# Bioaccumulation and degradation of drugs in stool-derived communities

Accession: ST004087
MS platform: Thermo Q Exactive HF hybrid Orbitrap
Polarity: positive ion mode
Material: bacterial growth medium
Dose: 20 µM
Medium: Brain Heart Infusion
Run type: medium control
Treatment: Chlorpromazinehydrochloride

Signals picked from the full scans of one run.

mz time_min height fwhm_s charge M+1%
79.0264 0.71 1.1e7 4 - -
86.0604 0.72 1.8e7 2 - -
146.0812 0.72 1.3e7 2 - -
79.0080 0.73 8.0e6 2 - -
81.0175 0.74 6.8e7 1 - -
321.1088 0.75 2.0e7 4 - -
193.1700 0.75 8.6e6 6 1 16
81.0175 0.76 5.2e7 3 - -
79.0217 0.77 8.6e8 3 - -
285.1420 0.78 2.9e7 2 1 21
179.1543 0.78 1.5e7 6 - -
140.0707 0.78 5.9e6 11 - -
205.1700 0.78 5.1e6 4 1 16
314.2074 0.79 9.2e6 4 1 15
323.1066 0.79 7.9e6 7 - -
213.1386 0.79 7.7e6 6 1 21
141.9587 0.79 6.1e6 15 - -
319.1030 0.81 1.4e9 7 1 18
79.7747 0.81 1.7e7 7 - -
331.1298 0.81 1.2e7 7 1 21
79.7762 0.81 1.2e7 7 - -
80.2739 0.81 5.7e6 7 - -
323.0959 0.81 2.1e7 7 1 19
165.1387 0.82 2.3e7 6 1 11
191.1543 0.82 8.9e6 5 1 14
293.1132 0.84 7.6e6 4 - -
305.0875 0.86 5.0e6 3 1 19
182.9852 0.86 2.0e7 17 - -
199.1230 0.86 1.0e7 7 1 15
250.1163 0.86 7.5e6 4 1 11
157.0972 0.86 6.3e6 4 - -
185.0922 0.86 6.3e6 4 1 12
298.0969 0.87 9.6e7 6 1 11
136.0619 0.88 5.1e6 6 1 6
228.1344 0.88 6.3e7 5 1 11
211.1078 0.88 1.3e7 6 1 9
79.0217 0.89 2.4e8 10 - -
151.1230 0.89 3.7e7 6 1 9
213.1234 0.89 7.0e6 7 1 10
243.1341 0.91 1.0e7 6 1 11
262.1187 0.91 6.4e6 6 1 19
185.1074 0.92 1.0e7 6 1 14
335.0980 0.94 6.0e6 4 1 19
186.0761 0.94 6.8e6 6 1 8
61.0402 0.94 5.0e6 5 - -
183.0917 0.96 6.7e6 4 - -
132.1020 0.96 1.1e7 23 - -
220.1180 0.97 6.2e7 4 1 10
242.1000 0.97 6.0e6 5 1 9
225.1234 0.99 1.4e7 10 1 13
242.1500 1.00 7.3e7 10 1 9
199.1078 1.00 3.7e7 7 1 9
264.1320 1.00 1.2e7 9 1 13
411.2604 1.01 2.3e7 9 1 22
132.1020 1.01 1.9e7 4 1 6
175.1078 1.01 1.4e7 5 1 8
185.0922 1.01 1.3e7 6 1 9
86.0968 1.03 5.4e6 7 1 7
276.1344 1.04 7.3e6 8 1 17
79.0217 1.04 1.2e8 10 - -
301.1371 1.06 5.0e7 11 1 17
124.0395 1.06 3.6e7 5 1 6
330.2025 1.06 1.3e7 11 - -
102.1280 1.06 1.1e7 15 - -
215.1391 1.06 6.2e6 9 1 10
214.1186 1.06 1.2e7 7 - -
427.2553 1.06 9.9e6 9 1 23
246.0909 1.07 5.2e6 6 - -
140.0819 1.08 9.2e6 7 1 6
227.1027 1.08 3.9e7 4 1 11
209.0921 1.08 8.4e6 8 1 12
150.0775 1.11 7.2e6 7 - -
81.0174 1.11 5.8e6 2 - -
229.1184 1.11 5.0e6 7 1 13
195.1493 1.13 5.5e6 9 1 13
170.0812 1.14 2.6e7 7 1 8
196.1697 1.14 1.8e7 101 - -
226.1187 1.14 1.8e7 7 1 11
178.1339 1.14 1.2e7 6 1 11
184.1081 1.14 1.2e7 9 1 7
171.0765 1.14 6.7e6 4 1 7
81.0175 1.14 5.5e6 8 - -
212.1030 1.15 6.8e7 7 1 10
195.0765 1.15 2.4e7 7 1 10
181.0972 1.17 8.6e6 8 1 9
123.0918 1.17 8.0e6 3 - -
245.0956 1.18 5.8e7 8 1 10
88.1125 1.20 5.9e6 28 1 6
137.1074 1.21 3.7e7 9 1 9
149.1074 1.21 8.6e6 7 1 11
124.0871 1.21 8.6e6 29 - -
123.0919 1.24 9.4e6 6 - -
228.1344 1.25 8.6e6 9 - -
276.1344 1.26 4.2e7 9 1 14
259.1078 1.26 5.0e6 9 - -
86.0605 1.28 1.1e7 5 1 5
147.0765 1.28 9.8e6 5 1 6
79.0217 1.29 7.7e7 9 - -
206.1024 1.30 2.0e7 6 1 8
102.1281 1.32 6.9e6 13 - -
132.1020 1.32 8.1e6 23 - -
183.1129 1.32 8.0e6 12 1 9
167.1180 1.32 5.3e6 10 - -
123.0918 1.37 2.9e7 9 - -
79.0217 1.39 5.7e7 2 - -
227.1027 1.39 2.9e7 5 1 12
135.0918 1.41 8.1e6 8 - -
427.2553 1.41 6.6e6 10 1 21
234.0850 1.41 5.3e6 8 1 11
158.0813 1.42 2.9e7 3 - -
212.1030 1.44 6.9e7 8 1 10
79.0217 1.44 6.6e7 4 - -
158.0813 1.44 3.2e7 3 1 7
195.0765 1.44 4.9e6 8 1 10
335.0981 1.47 2.2e7 13 1 18
124.0871 1.47 1.0e7 16 - -
105.0701 1.54 5.9e6 2 - -
245.0955 1.55 3.4e7 8 1 11
184.0638 1.55 3.4e7 8 1 5
88.1125 1.55 1.5e7 9 - -
124.0871 1.55 1.3e7 7 - -
226.1187 1.57 1.3e7 7 1 11
109.0763 1.59 2.1e7 15 1 7
319.1184 1.59 5.2e6 3 1 11
347.1248 1.60 2.5e7 5 1 20
105.0702 1.60 1.9e7 4 - -
328.1868 1.61 1.1e7 5 - -
102.1280 1.62 9.0e6 11 - -
136.0618 1.64 4.3e8 5 1 6
243.1340 1.64 7.7e7 4 1 11
79.0217 1.64 6.2e7 4 - -
378.1885 1.64 1.4e7 4 1 17
485.2608 1.64 1.1e7 4 1 28
137.0589 1.64 7.7e6 5 - -
153.1023 1.64 7.2e6 8 1 11
105.0702 1.65 3.1e7 4 1 9
122.0966 1.65 2.4e7 7 1 9
194.1652 1.65 8.1e6 6 1 13
137.0651 1.66 2.1e7 5 1 2
219.0799 1.67 1.7e7 4 1 8
272.1003 1.68 1.3e7 3 1 10
186.0873 1.68 5.4e6 4 - -
192.1595 1.69 5.5e6 6 1 9
137.0458 1.70 2.0e8 4 1 6
164.0819 1.70 2.8e7 5 1 9
206.1024 1.70 1.4e7 6 1 9
404.1427 1.70 3.5e7 3 1 15
200.1030 1.72 8.9e6 5 1 10
67.0252 1.72 5.2e6 5 - -
84.0812 1.72 5.0e6 3 - -
268.1041 1.72 4.9e8 5 1 11
250.1048 1.72 1.2e7 2 1 11
269.1013 1.72 5.7e6 5 - -
102.1281 1.73 1.3e7 3 - -
183.0765 1.73 5.6e6 5 - -
215.0931 1.73 4.9e6 29 - -
223.1441 1.74 5.8e6 3 1 17
381.1630 1.74 5.4e6 4 1 15
83.0608 1.74 5.0e6 5 - -
114.0664 1.75 1.3e9 3 1 0
227.1251 1.75 3.1e8 4 1 9
95.0607 1.75 1.6e7 4 1 6
115.0635 1.75 1.4e7 4 1 7
228.1222 1.75 6.5e6 3 - -
60.0450 1.76 6.4e6 16 - -
115.0697 1.76 5.6e7 4 - -
117.0853 1.76 7.3e6 4 - -
129.1024 1.77 1.7e7 4 1 8
172.1193 1.77 6.6e6 4 1 10
99.0920 1.77 5.6e6 4 - -
214.0897 1.78 4.3e7 49 - -
102.1280 1.78 1.6e7 4 1 6
86.0969 1.78 9.6e6 4 1 8
84.0812 1.78 1.1e7 6 - -
104.1018 1.78 8.2e6 5 - -
105.1106 1.80 1.2e8 1 1 2
113.1638 1.80 1.5e7 4 - -
167.0928 1.81 9.7e6 4 1 8
167.1179 1.81 4.9e6 6 1 11
104.1072 1.81 2.5e9 4 1 0
105.1106 1.82 1.5e8 5 1 2
104.0879 1.84 9.4e6 4 - -
409.2446 1.85 6.4e6 3 1 20
139.0867 1.85 5.5e6 7 - -
79.0217 1.86 3.7e7 4 - -
124.0871 1.86 1.2e7 11 - -
140.0819 1.87 9.1e6 3 - -
211.1190 1.87 6.9e6 3 1 10
194.1653 1.88 1.8e7 4 1 11
166.0724 1.90 1.6e7 3 1 6
154.0724 1.90 1.5e7 3 1 4
277.1184 1.90 1.3e7 3 1 14
358.2702 1.90 1.1e7 3 1 20
132.1020 1.90 7.2e6 33 - -
602.2646 1.90 6.7e6 7 1 35
88.0761 1.90 6.0e6 3 1 5
85.1326 1.91 2.4e7 1 1 4
124.0871 1.91 1.4e7 7 1 7
292.1293 1.91 1.1e7 3 1 18
314.1711 1.91 9.3e6 4 1 16
340.1869 1.91 7.0e6 6 1 18
156.1132 1.91 6.8e6 2 1 8
273.1599 1.91 5.3e6 2 1 15
85.1326 1.92 4.4e7 2 1 2
279.1705 1.92 1.9e7 3 1 18
317.1320 1.93 2.9e7 3 1 17
229.1184 1.94 8.5e7 4 1 11
457.2296 1.94 1.6e7 3 1 25
174.1126 1.94 8.1e6 4 1 8
121.0650 1.94 9.3e6 3 1 7
316.1294 1.96 2.0e7 3 - -
74.0718 1.96 3.5e7 3 1 3
376.2233 1.96 1.5e7 6 1 22
301.1148 1.96 1.2e7 2 2 34
102.1280 1.96 5.1e6 10 - -
255.1704 1.97 1.3e7 3 1 14
183.1129 1.97 1.2e7 2 1 9
209.1286 1.97 9.7e6 3 1 12
126.0664 1.97 5.3e6 2 1 6
194.1653 1.98 1.4e7 3 1 12
344.2546 1.99 1.3e7 4 1 20
251.1503 2.00 2.8e8 2 1 13
130.0976 2.00 2.5e8 3 1 0
112.0872 2.00 2.6e7 2 1 5
70.0656 2.00 2.4e7 2 1 4
131.1010 2.00 1.3e7 2 - -
289.1547 2.00 8.0e6 2 1 18
211.1442 2.00 7.6e6 4 1 12
496.2769 2.00 4.1e7 3 1 23
127.1231 2.00 1.6e7 3 1 8
84.0812 2.00 7.4e6 3 1 6
112.0508 2.02 5.1e7 2 1 5
308.1717 2.02 2.1e7 2 1 14
180.1495 2.02 8.1e6 3 1 11
245.1860 2.03 1.7e8 3 1 13
342.2389 2.03 1.3e7 7 1 18
356.2292 2.03 6.6e6 2 1 18
197.1285 2.03 5.1e6 3 1 12
473.2762 2.04 3.5e7 3 1 28
79.0217 2.04 2.9e7 3 - -
74.0605 2.05 3.2e7 3 1 4
318.2176 2.05 5.9e6 2 1 18
285.1346 2.06 2.3e7 2 1 15
889.4819 2.06 1.4e7 4 1 57
265.1547 2.06 7.9e6 3 1 17
237.1346 2.07 7.7e6 2 1 14
308.1718 2.08 1.3e7 3 1 14
269.1068 2.09 1.6e7 2 1 12
330.2388 2.09 8.4e6 4 1 14
242.1135 2.09 5.8e6 2 1 11
636.3392 2.09 5.2e6 3 1 38
279.1704 2.09 2.5e7 3 1 16
261.0905 2.09 1.4e7 3 1 11
318.1813 2.09 5.6e6 2 1 18
505.3023 2.10 1.1e7 3 1 32
427.2916 2.11 2.2e7 3 1 23
137.0458 2.11 6.9e6 3 1 7
263.1424 2.11 6.8e6 3 1 13
241.1547 2.11 5.3e6 2 1 15
235.1188 2.12 1.4e9 2 1 12
661.4033 2.12 7.2e6 2 1 32
237.1345 2.12 2.5e7 2 1 13
160.1332 2.12 1.9e7 3 1 7
236.1162 2.12 1.9e7 2 - -
469.2307 2.12 1.1e7 2 1 22
627.3501 2.13 3.2e7 3 1 36
111.0443 2.13 1.3e7 1 1 10
328.2231 2.13 1.2e7 6 1 16
60.0562 2.14 1.3e7 1 - -
270.1925 2.14 7.1e7 3 1 12
111.0443 2.14 2.1e7 2 1 6
146.1176 2.16 9.5e6 3 1 6
229.0971 2.16 5.6e6 2 1 13
491.2867 2.17 4.2e7 2 1 30
439.2916 2.17 2.1e7 5 1 28
231.1127 2.17 1.4e7 2 1 12
316.2232 2.18 5.2e6 3 1 18
242.1863 2.19 5.3e7 3 1 12
152.0567 2.20 1.1e8 2 1 5
397.2083 2.20 6.9e7 2 1 20
558.3288 2.20 2.5e7 2 1 32
361.1403 2.20 1.5e7 2 1 19
627.3718 2.20 9.1e6 2 1 32
181.0738 2.20 8.9e6 2 2 21
382.2198 2.20 6.9e6 2 1 19
304.1767 2.21 3.3e7 2 1 15
288.1488 2.21 1.1e7 2 1 12
304.1658 2.21 5.1e6 2 1 13
231.1703 2.22 1.2e8 4 1 12
530.2977 2.22 4.6e7 2 1 31
265.1547 2.22 1.4e7 2 1 15
300.1554 2.23 1.0e7 3 1 13
256.1768 2.23 2.6e7 2 1 10
212.1030 2.23 2.4e7 2 1 11
79.0217 2.23 1.8e7 2 - -
301.1296 2.23 1.1e7 2 1 18
295.1652 2.25 5.7e6 2 1 14
192.0867 2.25 5.3e7 3 1 8
217.0971 2.25 7.7e6 2 1 13
79.0217 2.26 1.9e7 2 - -
63.5395 2.26 1.0e7 2 - -
195.1129 2.26 9.7e6 2 1 11
263.1424 2.26 5.7e6 4 1 14
254.1610 2.27 1.1e9 2 1 12
209.1034 2.27 1.5e8 2 1 9
255.1584 2.27 1.3e7 2 - -
276.1707 2.27 1.3e7 2 1 15
63.5402 2.27 1.2e7 2 - -
393.2232 2.27 1.0e7 4 1 18
279.1375 2.27 6.3e6 2 1 10
328.2232 2.27 2.9e7 2 1 15
229.0642 2.27 5.1e6 2 - -
385.2447 2.28 1.5e8 2 1 20
129.1024 2.28 3.3e7 1 1 7
366.1790 2.28 2.2e7 2 1 17
461.2428 2.28 7.1e6 3 1 18
205.0972 2.29 3.2e8 2 1 12
188.0706 2.29 1.5e8 2 1 11
423.2005 2.29 7.7e7 2 1 20
243.0531 2.29 3.5e7 2 1 11
103.0545 2.29 3.4e7 1 1 7
118.0653 2.29 1.2e7 2 1 11
166.0862 2.29 1.6e9 2 1 10
120.0809 2.29 4.7e8 2 1 0
121.0843 2.29 4.0e7 2 1 4
281.0089 2.29 1.3e7 2 1 12
461.1564 2.29 1.2e7 2 1 21
149.0598 2.29 9.2e6 2 1 11
131.0493 2.29 8.5e6 2 1 15
107.0494 2.29 6.8e6 2 - -
167.0832 2.29 5.4e6 2 - -
293.1607 2.30 7.3e6 2 1 13
445.0330 2.30 6.0e6 2 - -
241.9980 2.30 6.9e7 2 1 10
228.1707 2.30 1.5e7 3 1 11
292.1170 2.30 9.6e6 2 - -
122.9247 2.31 1.3e7 2 - -
133.1053 2.32 1.4e8 3 1 2
208.0138 2.32 6.2e7 2 1 6
291.9750 2.32 7.9e6 2 - -
290.8473 2.32 5.1e6 3 - -
132.1019 2.33 2.1e9 2 1 7
263.1391 2.33 9.1e6 2 1 12
226.1551 2.34 1.2e8 2 1 12
87.1002 2.34 2.2e7 3 - -
320.1719 2.35 9.9e6 2 1 17
229.1548 2.36 1.8e8 3 1 11
267.1107 2.37 1.4e7 3 1 11
132.1020 2.37 1.4e9 2 - -
195.0878 2.37 2.0e7 2 1 10
212.1031 2.37 8.9e6 2 - -
207.1420 2.37 8.2e6 2 1 9
302.2076 2.37 7.4e6 2 1 18
322.1764 2.37 5.6e6 2 1 21
340.1635 2.37 5.5e6 2 - -
86.0968 2.38 3.9e8 2 1 6
148.0969 2.38 1.5e7 2 - -
322.0550 2.38 1.5e7 2 - -
284.0991 2.39 1.7e7 2 1 12
343.2341 2.39 5.8e6 2 - -
156.0422 2.39 4.6e7 3 1 4
273.1212 2.39 3.7e7 2 1 11
119.0898 2.40 2.8e8 3 1 2
176.1394 2.40 1.0e7 3 - -
118.0864 2.40 5.2e9 3 1 0
235.1653 2.40 3.3e8 2 1 11
352.2444 2.40 9.2e6 2 - -
117.7277 2.40 7.7e6 2 - -
86.0969 2.41 4.9e7 4 - -
345.2245 2.41 2.2e7 2 - -
693.4294 2.41 6.6e6 3 1 25
115.0868 2.42 6.8e7 2 1 5
228.1456 2.42 1.8e7 4 1 8
288.1918 2.42 3.5e7 3 1 16
217.1547 2.42 3.2e7 3 1 10
576.3506 2.43 4.2e7 3 1 34
730.3593 2.43 2.3e7 3 1 44
562.2906 2.43 1.2e7 2 1 25
838.4455 2.44 1.4e7 2 1 50
239.1138 2.44 6.9e6 2 - -
150.0583 2.45 5.2e8 3 1 5
133.0319 2.45 8.9e7 3 1 5
104.0531 2.45 2.6e7 2 1 5
158.1086 2.45 1.2e7 2 1 5
79.0217 2.45 1.1e7 6 - -
385.2446 2.45 5.4e6 3 1 28
213.1234 2.45 5.2e6 3 - -
237.1234 2.45 1.4e7 2 1 11
267.1340 2.45 5.3e6 2 1 17
619.2907 2.45 5.2e6 3 1 34
138.0550 2.46 2.2e7 1 1 11
146.0924 2.46 1.3e7 1 - -
690.3589 2.46 6.7e6 2 1 38
652.4032 2.47 9.1e7 3 1 37
758.4085 2.47 1.5e7 3 1 42
332.2181 2.47 7.9e6 3 1 16
144.1020 2.47 3.9e7 3 1 7
247.1113 2.47 9.6e6 2 1 11
281.1497 2.47 5.2e6 2 1 16
146.0925 2.48 4.2e7 2 1 5
